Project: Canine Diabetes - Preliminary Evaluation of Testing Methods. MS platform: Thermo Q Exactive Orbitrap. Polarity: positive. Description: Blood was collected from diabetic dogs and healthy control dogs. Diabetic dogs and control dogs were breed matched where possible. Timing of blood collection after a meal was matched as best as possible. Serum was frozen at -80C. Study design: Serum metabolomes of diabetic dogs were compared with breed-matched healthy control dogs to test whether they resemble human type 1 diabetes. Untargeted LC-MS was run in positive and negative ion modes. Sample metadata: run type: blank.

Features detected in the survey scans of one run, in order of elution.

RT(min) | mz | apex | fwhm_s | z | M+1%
14.61 | 90.0086 | 7.9e4 | 1 | - | -
14.61 | 92.0063 | 1.2e5 | 2 | - | -
14.62 | 91.0083 | 3.1e5 | 1 | - | -
14.62 | 526.4303 | 2.8e5 | 5 | 1 | 30
14.62 | 403.2468 | 1.9e5 | 7 | - | -
14.63 | 89.0081 | 5.1e5 | 2 | - | -
14.63 | 794.6007 | 1.5e5 | 4 | 1 | 50
14.63 | 84.0575 | 1.2e5 | 25 | - | -
14.63 | 443.2396 | 1.0e5 | 8 | 1 | 17
14.63 | 114.5168 | 7.3e4 | 3 | - | -
14.64 | 92.5031 | 2.9e5 | 4 | - | -
14.64 | 102.0658 | 9.4e4 | 30 | - | -
14.64 | 409.2475 | 6.8e4 | 13 | - | -
14.64 | 351.7847 | 6.7e4 | 3 | - | -
14.64 | 424.3622 | 2.6e5 | 2 | 1 | 28
14.64 | 429.3183 | 1.1e5 | 2 | - | -
14.65 | 92.0063 | 1.0e5 | 1 | - | -
14.65 | 111.0381 | 4.9e5 | 2 | - | -
14.66 | 90.5258 | 5.0e5 | 1 | - | -
14.66 | 91.5020 | 1.7e5 | 184 | - | -
14.66 | 420.7517 | 1.6e5 | 50 | - | -
14.67 | 81.5204 | 4.8e5 | 1 | - | -
14.67 | 299.2572 | 9.7e4 | 6 | - | -
14.67 | 434.2540 | 6.9e4 | 2 | - | -
14.67 | 482.4041 | 4.7e5 | 7 | - | -
14.67 | 91.0084 | 3.3e5 | 10 | - | -
14.67 | 114.5167 | 7.2e4 | 5 | - | -
14.68 | 190.9779 | 7.4e4 | 45 | - | -
14.68 | 92.0063 | 8.7e4 | 2 | - | -
14.68 | 197.1896 | 7.9e4 | 3 | - | -
14.68 | 98.5150 | 6.8e4 | 1 | - | -
14.69 | 81.5204 | 4.8e5 | 3 | - | -
14.69 | 483.4075 | 1.4e5 | 5 | - | -
14.69 | 487.3592 | 1.3e5 | 5 | - | -
14.69 | 138.5411 | 8.0e4 | 7 | - | -
14.69 | 431.2565 | 6.9e4 | 5 | - | -
14.69 | 465.3778 | 6.8e4 | 3 | - | -
14.69 | 212.0524 | 6.5e4 | 3 | - | -
14.69 | 84.0575 | 1.1e5 | 3 | - | -
14.69 | 434.7604 | 9.1e4 | 24 | - | -
